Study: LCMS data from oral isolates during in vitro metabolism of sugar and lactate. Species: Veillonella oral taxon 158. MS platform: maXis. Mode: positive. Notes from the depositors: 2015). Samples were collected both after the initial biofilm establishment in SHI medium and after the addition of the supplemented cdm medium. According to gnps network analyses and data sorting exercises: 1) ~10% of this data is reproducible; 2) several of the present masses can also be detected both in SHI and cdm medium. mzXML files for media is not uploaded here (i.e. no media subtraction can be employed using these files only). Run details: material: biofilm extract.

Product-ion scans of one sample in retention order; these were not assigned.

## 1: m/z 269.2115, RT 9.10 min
Product m/z = 267.212 252.166 247.999 247.076 240.090 226.013 214.749 208.033 188.912 183.087 162.947 136.932 118.918 104.108
Abund = 100 63 60 77 98 54 69 55 64 60 58 55 91 65

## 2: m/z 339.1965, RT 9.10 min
Product m/z = 339.196 337.230 337.174 337.111 306.215 302.237 296.296 295.197 290.117 280.057 277.212 223.189 220.016 142.118
Abund = 100 47 52 74 42 38 45 38 40 43 41 49 53 44

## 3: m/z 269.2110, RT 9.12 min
Product m/z = 269.209 264.071 261.031 210.966 198.963 184.074 180.961 170.106 162.947 158.042 154.940 132.934 124.999 104.106
Abund = 100 5 6 6 14 15 5 6 7 5 7 5 9 14

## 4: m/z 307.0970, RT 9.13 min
Product m/z = 307.096 305.154 287.246 286.165 278.152 277.155 184.075 181.028 180.957 162.947 161.065 139.033 112.992 104.105
Abund = 80 44 34 30 33 68 100 44 32 76 32 33 49 52

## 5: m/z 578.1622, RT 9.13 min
Product m/z = 578.155 547.907 534.282 533.796 478.265 441.203 431.690 296.909 268.150 262.052 162.943 160.205 112.014 104.106
Abund = 100 29 33 28 44 27 32 32 26 27 39 26 27 39

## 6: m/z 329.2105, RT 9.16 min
Product m/z = 329.208 327.236 327.064 320.122 291.301 280.954 266.906 252.049 209.016 189.125 152.059 134.998 125.095 101.949
Abund = 100 15 14 12 11 13 16 14 13 13 13 14 11 12

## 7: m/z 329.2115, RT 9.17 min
Product m/z = 329.208 327.338 327.223 306.898 291.138 290.941 288.202 287.315 287.142 285.277 279.957 218.892 188.923 158.948
Abund = 100 7 12 11 8 7 8 7 8 7 7 9 8 9

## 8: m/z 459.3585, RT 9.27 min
Product m/z = 459.356 456.759 429.510 423.698 420.252 419.255 401.248 398.875 396.236 387.271 376.348 292.917 274.988 145.998
Abund = 100 32 15 16 22 63 17 14 14 14 14 16 16 19

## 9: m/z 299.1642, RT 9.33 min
Product m/z = 299.161 281.172 277.104 275.262 274.302 261.125 258.276 255.199 230.992 211.145 172.124 169.101 136.933 135.076
Abund = 100 8 9 8 8 9 13 8 8 8 8 8 10 8

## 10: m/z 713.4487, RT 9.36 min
Product m/z = 713.443 674.338 645.015 644.007 611.320 547.865 518.281 517.919 471.053 413.251 397.049 365.135 306.958 236.964
Abund = 100 12 13 16 16 12 14 12 12 12 14 17 13 12

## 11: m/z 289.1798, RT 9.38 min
Product m/z = 289.177 287.310 287.240 279.132 271.206 271.088 269.194 244.959 241.922 220.929 202.862 130.076 128.982 104.108
Abund = 100 22 17 13 14 12 17 14 12 12 12 14 12 22

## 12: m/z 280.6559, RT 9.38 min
Product m/z = 273.145 270.158 259.096 234.977 190.972 180.959 167.141 158.106 154.942 136.934 135.118 125.137 123.119 104.108
Abund = 57 57 59 61 57 85 59 62 89 73 68 57 57 100

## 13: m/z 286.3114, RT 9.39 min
Product m/z = 269.195 256.011 254.155 226.903 200.031 196.928 173.097 171.087 162.089 159.083 145.098 143.090 111.116 109.099
Abund = 85 93 93 100 93 93 88 85 86 94 99 94 93 83

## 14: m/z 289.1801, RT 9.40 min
Product m/z = 289.177 287.310 287.230 287.192 271.206 267.160 241.097 233.067 196.123 184.074 172.914 159.116 149.131 131.086
Abund = 100 7 11 14 8 7 8 7 7 7 7 8 7 7

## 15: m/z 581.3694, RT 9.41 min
Product m/z = 581.365 579.776 573.209 561.297 511.981 478.308 470.195 459.152 431.864 385.206 375.187 353.273 232.098 146.099
Abund = 100 8 10 10 8 7 7 8 7 8 7 9 8 7

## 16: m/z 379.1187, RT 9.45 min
Product m/z = 377.233 364.939 340.190 340.157 335.191 324.894 318.174 316.968 313.210 185.096 164.077 163.076 105.033 101.955
Abund = 22 12 12 14 30 16 14 12 14 14 13 100 47 13

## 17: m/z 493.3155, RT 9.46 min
Product m/z = 493.313 491.302 465.249 448.743 438.665 419.190 334.975 287.159 270.970 184.104 180.929 177.940 137.042 97.995
Abund = 100 7 9 10 7 9 6 7 7 7 7 9 6 7

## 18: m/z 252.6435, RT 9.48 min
Product m/z = 229.054 224.943 211.944 206.935 178.998 174.950 172.950 166.102 161.960 154.941 136.930 123.120 122.912 118.920
Abund = 14 13 13 15 28 14 35 15 14 66 100 13 15 48

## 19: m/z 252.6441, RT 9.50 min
Product m/z = 234.124 228.988 212.957 191.179 190.960 174.995 174.950 172.954 154.941 151.145 136.968 136.932 118.922 112.974
Abund = 8 8 8 13 15 8 14 17 32 8 8 100 35 8

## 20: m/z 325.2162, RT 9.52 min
Product m/z = 325.214 306.240 290.131 285.273 282.888 281.975 254.932 188.029 179.972 176.946 164.113 147.120 105.071 94.948
Abund = 100 9 7 13 8 11 7 7 7 7 7 7 9 9

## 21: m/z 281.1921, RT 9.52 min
Product m/z = 263.234 253.162 243.939 240.099 207.174 197.130 189.164 184.075 182.106 180.094 179.148 161.128 159.123 104.108
Abund = 85 84 56 100 60 61 70 59 63 56 56 76 61 56

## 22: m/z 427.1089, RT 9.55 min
Product m/z = 427.104 403.699 399.107 383.334 337.212 313.996 307.080 241.960 215.023 197.012 178.999 164.087 154.939 105.034
Abund = 100 8 12 8 7 9 9 10 8 13 18 7 7 19

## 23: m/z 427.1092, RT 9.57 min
Product m/z = 427.103 424.272 400.112 399.113 393.156 365.134 323.092 305.075 283.270 276.849 197.011 179.004 160.991 105.033
Abund = 100 9 9 16 9 10 8 9 9 7 7 12 21 19

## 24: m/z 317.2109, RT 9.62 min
Product m/z = 317.209 303.131 301.671 294.899 289.118 284.159 275.158 273.215 183.117 175.103 175.008 149.092 105.032 98.005
Abund = 100 8 8 9 9 11 11 9 10 9 10 8 17 9

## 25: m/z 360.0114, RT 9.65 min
Product m/z = 339.684 322.196 321.177 316.165 313.101 307.254 301.112 288.124 197.008 179.003 163.074 160.988 143.086 105.033
Abund = 16 16 19 20 15 16 36 17 40 30 100 23 15 89

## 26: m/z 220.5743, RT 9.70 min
Product m/z = 209.064 207.038 200.064 197.011 189.101 184.000 179.003 160.992 147.979 145.107 142.045 138.053 112.991 105.033
Abund = 37 12 15 24 14 24 40 78 14 12 13 12 13 100

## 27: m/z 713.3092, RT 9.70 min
Product m/z = 543.834 543.343 374.185 373.240 372.172 371.165 368.141 367.144 366.138 365.135 196.038 184.071 164.085 163.069
Abund = 10 10 11 19 15 17 39 100 68 69 10 10 11 19

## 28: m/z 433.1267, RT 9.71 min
Product m/z = 431.257 431.108 421.963 406.202 370.928 366.135 365.136 357.890 326.366 271.193 268.150 228.904 163.073 105.036
Abund = 11 9 14 9 10 49 100 11 9 9 12 10 9 12

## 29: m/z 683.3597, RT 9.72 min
Product m/z = 366.139 365.135 343.220 342.213 341.209
Abund = 19 95 4 22 100

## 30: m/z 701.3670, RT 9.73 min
Product m/z = 658.224 647.510 575.908 565.288 400.929 371.162 366.138 365.134 359.152 358.244 341.214 185.080 184.075 151.035
Abund = 11 12 12 12 10 17 44 100 11 10 20 12 39 11

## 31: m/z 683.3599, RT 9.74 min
Product m/z = 366.137 365.136 343.218 342.210 341.208
Abund = 14 58 6 27 100

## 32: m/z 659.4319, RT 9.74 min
Product m/z = 617.209 616.167 365.137 356.089 342.213 341.209
Abund = 6 5 19 5 18 100

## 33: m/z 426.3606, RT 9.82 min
Product m/z = 426.357 395.698 379.215 361.056 355.210 337.204 319.195 281.191 239.095 233.078 209.180 197.045 173.134 150.044
Abund = 100 5 5 5 8 19 17 5 6 6 5 5 5 5

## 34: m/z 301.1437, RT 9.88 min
Product m/z = 301.141 299.191 283.197 282.169 245.078 233.132 231.137 173.094 167.086 156.093 145.095 137.063 116.009 105.071
Abund = 100 7 7 7 7 7 7 6 6 8 8 11 7 11

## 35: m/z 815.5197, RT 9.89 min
Product m/z = 815.508 728.453 688.782 666.023 639.614 604.921 459.229 409.941 389.106 385.072 332.903 247.013 107.084 104.110
Abund = 100 12 9 9 10 10 9 11 9 10 10 9 9 11

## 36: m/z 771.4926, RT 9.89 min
Product m/z = 771.486 663.945 642.945 592.485 583.066 441.299 420.341 395.987 366.895 348.911 338.141 226.954 220.967 187.057
Abund = 100 10 10 9 9 8 10 10 14 9 12 9 8 10

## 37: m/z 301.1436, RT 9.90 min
Product m/z = 301.142 290.680 259.170 258.277 245.078 241.115 240.102 227.140 214.991 193.159 188.155 145.098 121.097 121.064
Abund = 100 14 16 26 20 14 13 12 13 18 12 13 20 14

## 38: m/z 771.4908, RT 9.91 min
Product m/z = 771.488 709.949 707.131 665.484 644.015 599.064 547.125 512.895 467.204 444.806 273.140 270.921 206.089 154.048
Abund = 100 8 11 8 8 7 8 8 10 8 10 8 7 7

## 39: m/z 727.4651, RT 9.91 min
Product m/z = 727.459 724.312 652.991 646.088 616.197 463.093 426.007 343.221 272.150 270.983 241.115 203.097 184.071 111.123
Abund = 100 10 12 12 14 10 9 9 11 10 10 10 16 11

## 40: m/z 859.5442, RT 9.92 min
Product m/z = 857.528 820.112 785.246 766.857 738.078 736.862 667.637 621.176 603.160 546.337 419.179 349.175 275.160 243.137
Abund = 64 66 67 63 70 65 67 100 83 67 67 64 63 83

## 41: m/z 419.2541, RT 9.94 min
Product m/z = 419.249 417.243 383.809 381.061 354.659 354.068 353.203 343.287 297.169 250.189 227.196 199.045 188.915 173.134
Abund = 100 10 11 10 10 11 9 12 10 11 9 10 9 9

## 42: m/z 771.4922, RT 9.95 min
Product m/z = 771.483 769.477 724.531 672.954 614.276 599.319 470.850 449.915 441.299 367.204 184.093 184.073 135.007 107.971
Abund = 100 5 4 4 4 4 4 4 5 4 4 6 4 4

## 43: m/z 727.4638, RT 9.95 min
Product m/z = 727.456 723.493 723.450 641.364 593.739 589.560 500.861 499.201 491.013 411.235 316.172 309.179 226.965 184.070
Abund = 100 5 4 5 4 6 5 4 4 5 4 4 4 4

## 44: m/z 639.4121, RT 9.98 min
Product m/z = 639.406 596.473 578.864 573.830 359.221 351.858 341.862 341.209 339.198 287.146 265.050 230.125 142.062 135.004
Abund = 100 6 5 5 5 5 5 5 7 5 5 5 5 5

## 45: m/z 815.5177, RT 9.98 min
Product m/z = 815.514 813.474 739.468 720.819 695.048 580.263 578.127 536.443 430.253 403.975 320.222 173.081 155.107 135.007
Abund = 100 8 9 10 11 8 8 9 11 10 7 8 8 8

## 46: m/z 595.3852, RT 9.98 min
Product m/z = 595.379 581.510 541.021 534.638 463.392 454.058 407.812 341.818 319.226 309.179 304.133 297.255 257.133 230.122
Abund = 100 7 6 7 6 6 6 6 7 7 7 7 7 8

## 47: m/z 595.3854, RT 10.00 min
Product m/z = 595.382 593.356 586.083 377.233 327.232 323.203 319.230 304.144 287.145 162.917 155.073 142.057 141.051 137.122
Abund = 100 5 5 6 11 7 5 6 6 5 6 6 5 5

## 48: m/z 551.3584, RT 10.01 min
Product m/z = 551.353 513.112 508.932 502.332 499.962 487.246 466.542 327.226 251.191 248.162 245.134 202.018 187.078 124.076
Abund = 100 10 9 9 12 9 9 19 11 10 10 10 10 10

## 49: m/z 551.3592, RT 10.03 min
Product m/z = 551.355 483.672 465.259 419.187 328.224 327.232 324.105 287.145 271.153 248.934 244.131 243.119 227.128 171.060
Abund = 100 6 8 6 7 10 7 6 6 8 6 7 6 6

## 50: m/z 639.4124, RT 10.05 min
Product m/z = 639.406 553.299 514.267 420.239 340.230 339.190 337.101 328.233 327.226 277.963 243.122 171.065 167.985 142.057
Abund = 100 2 2 1 1 2 3 1 5 1 2 2 1 1

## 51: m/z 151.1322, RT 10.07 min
Product m/z = 151.132 136.107 135.105 134.095 120.082
Abund = 17 13 100 41 9

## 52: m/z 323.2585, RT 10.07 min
Product m/z = 321.182 320.703 291.200 280.267 277.098 267.268 235.170 233.193 198.178 167.928 162.140 147.906 125.093 121.100
Abund = 98 73 71 69 77 81 79 65 67 100 98 73 64 99

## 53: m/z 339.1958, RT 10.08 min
Product m/z = 339.193 337.173 337.111 326.028 294.988 288.067 257.149 248.147 238.960 203.909 162.990 136.928 120.989 105.075
Abund = 100 9 9 11 9 9 8 12 9 9 10 8 10 9

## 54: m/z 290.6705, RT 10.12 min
Product m/z = 282.156 281.802 281.776 273.219 271.199 240.106 225.158 225.107 213.953 184.070 180.950 164.932 124.999 105.114
Abund = 100 54 61 75 49 48 51 60 50 87 48 50 53 64

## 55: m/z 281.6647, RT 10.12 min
Product m/z = 276.290 273.156 247.239 240.102 197.948 184.072 180.958 162.945 160.992 153.128 136.931 124.998 112.988 105.069
Abund = 28 75 54 42 28 66 76 96 30 31 100 29 71 27

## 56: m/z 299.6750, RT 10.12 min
Product m/z = 299.671 291.168 290.800 282.163 281.778 240.099 210.970 184.073 180.957 136.932 125.003 113.996 111.114 104.107
Abund = 100 36 29 17 17 38 17 30 20 29 25 20 31 30

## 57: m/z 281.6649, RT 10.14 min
Product m/z = 273.161 248.238 240.101 192.910 184.074 180.952 166.066 162.948 155.030 149.133 138.950 125.102 121.018 109.098
Abund = 34 18 18 18 100 17 18 23 18 27 23 22 22 19

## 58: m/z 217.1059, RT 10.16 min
Product m/z = 217.107 200.136 192.106 178.124 174.987 173.973 170.096 165.001 147.043 146.997 137.920 95.091
Abund = 100 11 14 13 9 9 12 11 10 8 12 10

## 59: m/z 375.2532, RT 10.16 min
Product m/z = 375.250 354.202 353.199 348.354 344.971 341.141 324.080 315.206 313.207 300.217 259.936 184.077 128.987 100.993
Abund = 100 10 8 8 8 10 11 9 8 8 9 8 8 8

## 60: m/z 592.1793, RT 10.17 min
Product m/z = 589.741 551.056 519.098 513.049 480.905 472.268 448.895 445.448 424.288 415.719 336.189 315.928 313.210 194.939
Abund = 94 82 89 83 88 82 77 83 82 100 83 75 74 80

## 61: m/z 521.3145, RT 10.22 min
Product m/z = 521.308 476.547 450.173 395.215 393.223 327.234 290.989 243.224 212.930 211.067 184.072 180.966 168.933 104.107
Abund = 52 16 18 19 17 26 20 16 21 17 100 16 15 41

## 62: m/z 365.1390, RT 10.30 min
Product m/z = 365.136 363.294 328.231 327.229 325.216 324.202 320.204 294.882 227.103 218.919 215.850 183.114 125.002 105.067
Abund = 100 13 15 81 71 13 17 12 12 15 12 12 13 12

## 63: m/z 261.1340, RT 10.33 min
Product m/z = 261.131 259.119 259.093 241.165 219.163 204.953 203.144 201.085 189.106 188.917 174.995 172.898 153.996 143.889
Abund = 100 12 15 18 15 16 16 12 15 13 14 14 16 14

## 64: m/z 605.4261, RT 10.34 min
Product m/z = 605.419 569.375 564.915 542.281 475.747 464.451 427.426 338.196 327.226 325.210 322.255 297.238 287.304 205.107
Abund = 100 11 13 11 13 15 12 12 12 11 11 11 14 11

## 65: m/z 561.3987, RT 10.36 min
Product m/z = 561.398 543.380 530.587 459.865 380.176 365.144 358.872 355.335 349.938 329.003 327.219 324.223 296.899 140.083
Abund = 100 11 12 10 10 10 10 8 8 15 8 8 8 9

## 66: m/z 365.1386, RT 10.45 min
Product m/z = 365.134 355.237 333.729 329.838 327.229 307.210 301.909 285.213 263.052 259.087 184.082 142.121 137.997 98.993
Abund = 50 13 13 10 100 12 12 10 12 12 10 10 10 12

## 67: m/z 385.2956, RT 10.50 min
Product m/z = 385.293 363.901 345.233 343.220 337.230 328.237 327.227 325.211 324.923 280.937 261.067 189.076 181.079 167.040
Abund = 100 11 9 10 9 14 46 9 8 9 11 8 9 9

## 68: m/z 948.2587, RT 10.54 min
Product m/z = 946.611 819.633 817.328 739.495 645.014 644.016 509.750 345.204 331.097 329.240 328.235 327.230 325.208 104.104
Abund = 7 7 7 8 7 32 7 8 8 18 32 100 20 8

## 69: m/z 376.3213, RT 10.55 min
Product m/z = 376.317 358.142 349.235 319.134 315.227 314.193 313.104 300.980 289.941 289.162 188.901 172.940 162.934 117.072
Abund = 100 6 7 6 5 6 6 6 5 6 6 5 6 6

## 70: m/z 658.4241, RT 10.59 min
Product m/z = 658.415 655.310 652.416 638.085 636.422 617.160 616.182 590.833 384.187 350.191 336.332 329.254 227.044 145.107
Abund = 100 14 16 13 15 22 31 13 15 15 13 19 14 16

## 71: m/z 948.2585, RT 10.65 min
Product m/z = 905.044 822.765 700.906 645.018 644.011 329.246 328.233 327.231 326.214 325.214 288.925 243.946 201.015 120.080
Abund = 9 9 10 9 22 18 37 100 19 39 9 11 9 11

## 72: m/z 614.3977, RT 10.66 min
Product m/z = 614.392 557.155 455.293 422.143 409.796 377.322 341.209 328.233 327.229 326.205 313.213 312.242 312.200 306.198
Abund = 100 35 22 25 20 19 21 31 99 22 46 20 20 23

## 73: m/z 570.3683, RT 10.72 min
Product m/z = 570.365 544.340 512.819 482.303 446.759 404.763 402.892 379.893 336.394 329.245 270.318 267.186 176.989 133.968
Abund = 100 11 13 11 10 10 12 16 10 13 11 11 11 12

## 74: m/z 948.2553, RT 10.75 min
Product m/z = 881.406 841.629 674.675 645.004 644.008 407.113 330.242 329.245 328.232 327.352 327.229 326.176 325.215 207.113
Abund = 7 8 7 14 47 7 15 21 25 7 100 9 19 7

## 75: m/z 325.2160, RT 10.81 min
Product m/z = 325.214 323.249 323.202 304.293 300.910 291.267 287.827 286.306 259.160 245.904 240.016 214.134 189.125 172.004
Abund = 100 20 25 14 15 16 20 32 14 17 16 21 15 14

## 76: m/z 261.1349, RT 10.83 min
Product m/z = 259.279 256.107 252.188 237.167 236.159 223.108 191.120 187.928 181.111 170.967 159.118 134.942 126.005 120.087
Abund = 58 56 67 65 66 62 68 56 100 88 67 61 95 86

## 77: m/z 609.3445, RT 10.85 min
Product m/z = 609.338 600.313 574.004 559.314 524.836 468.229 376.329 372.094 329.245 291.223 272.906 263.229 135.127 95.083
Abund = 100 7 8 9 8 10 8 10 8 8 9 7 10 9

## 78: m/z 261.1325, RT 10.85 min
Product m/z = 261.129 247.940 245.224 244.987 231.010 219.892 219.127 218.160 201.922 197.143 197.070 181.915 134.051 131.088
Abund = 100 12 14 12 12 12 14 12 13 13 12 11 11 13

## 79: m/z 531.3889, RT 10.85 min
Product m/z = 531.382 466.297 360.368 338.199 333.008 282.875 265.254 264.192 231.210 227.052 211.165 207.101 184.069 177.123
Abund = 100 11 11 14 12 11 14 13 12 12 16 10 10 14

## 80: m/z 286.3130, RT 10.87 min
Product m/z = 286.310 269.229 264.160 262.929 259.244 239.235 215.058 177.125 163.155 147.082 128.060 123.117 121.102 105.073
Abund = 100 8 7 6 6 5 5 5 7 5 5 5 9 6

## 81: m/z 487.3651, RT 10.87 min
Product m/z = 487.371 449.772 438.240 437.224 430.505 407.193 405.200 401.937 395.250 364.308 337.205 333.971 256.871 165.165
Abund = 100 12 12 13 12 18 13 12 12 12 14 13 12 13

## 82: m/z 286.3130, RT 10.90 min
Product m/z = 286.312 284.323 269.228 247.038 239.237 237.001 230.956 220.932 189.128 159.116 151.966 147.125 121.101 120.089
Abund = 100 7 6 6 5 6 7 6 6 5 5 11 5 6

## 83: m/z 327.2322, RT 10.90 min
Product m/z = 327.228 325.324 325.216 303.789 303.295 301.090 286.310 285.156 280.940 267.269 259.099 145.109 133.092 119.083
Abund = 100 10 33 11 10 9 15 9 9 16 13 9 12 9

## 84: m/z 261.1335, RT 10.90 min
Product m/z = 261.131 259.212 259.090 259.051 253.914 248.994 233.105 222.179 218.163 204.999 135.004 123.120 122.976 105.071
Abund = 100 12 9 14 9 11 9 9 12 14 11 17 11 13

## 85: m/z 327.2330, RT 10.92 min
Product m/z = 327.228 325.213 305.133 297.142 286.278 285.279 261.124 260.042 194.897 175.148 139.112 139.006 135.118 109.105
Abund = 100 31 11 10 13 20 11 11 12 10 15 10 13 14

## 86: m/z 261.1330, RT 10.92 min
Product m/z = 261.130 259.276 259.090 241.031 221.986 219.107 205.966 203.142 179.916 142.926 140.982 126.972 126.059 107.969
Abund = 100 7 21 7 6 8 11 12 7 9 7 11 8 7

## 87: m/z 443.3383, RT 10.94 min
Product m/z = 441.278 387.173 360.988 360.156 352.870 339.232 338.207 262.029 261.813 250.941 220.961 218.996 194.980 144.047
Abund = 68 60 89 79 65 100 74 67 62 85 62 68 76 61

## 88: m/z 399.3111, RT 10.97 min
Product m/z = 399.306 397.292 395.037 379.008 378.750 352.168 338.243 337.000 307.855 262.100 213.965 210.974 118.862 115.968
Abund = 100 12 11 13 12 12 11 15 11 14 12 13 11 11

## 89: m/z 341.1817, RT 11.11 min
Product m/z = 341.179 339.194 318.973 251.098 232.073 223.064 199.146 199.087 193.128 193.052 186.072 180.089 175.011 129.068
Abund = 100 6 7 6 5 6 5 6 5 5 6 5 6 5

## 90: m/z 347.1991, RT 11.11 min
Product m/z = 347.198 341.180 333.251 322.230 309.246 306.923 305.245 303.224 269.223 229.084 219.081 185.018 166.996 132.086
Abund = 100 6 6 6 6 6 5 7 6 6 5 6 5 7

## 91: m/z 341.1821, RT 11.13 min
Product m/z = 341.178 333.891 332.220 301.214 270.158 265.021 207.141 200.110 193.056 183.033 165.022 163.074 147.117 110.974
Abund = 100 6 6 6 6 6 6 7 6 6 8 11 6 9
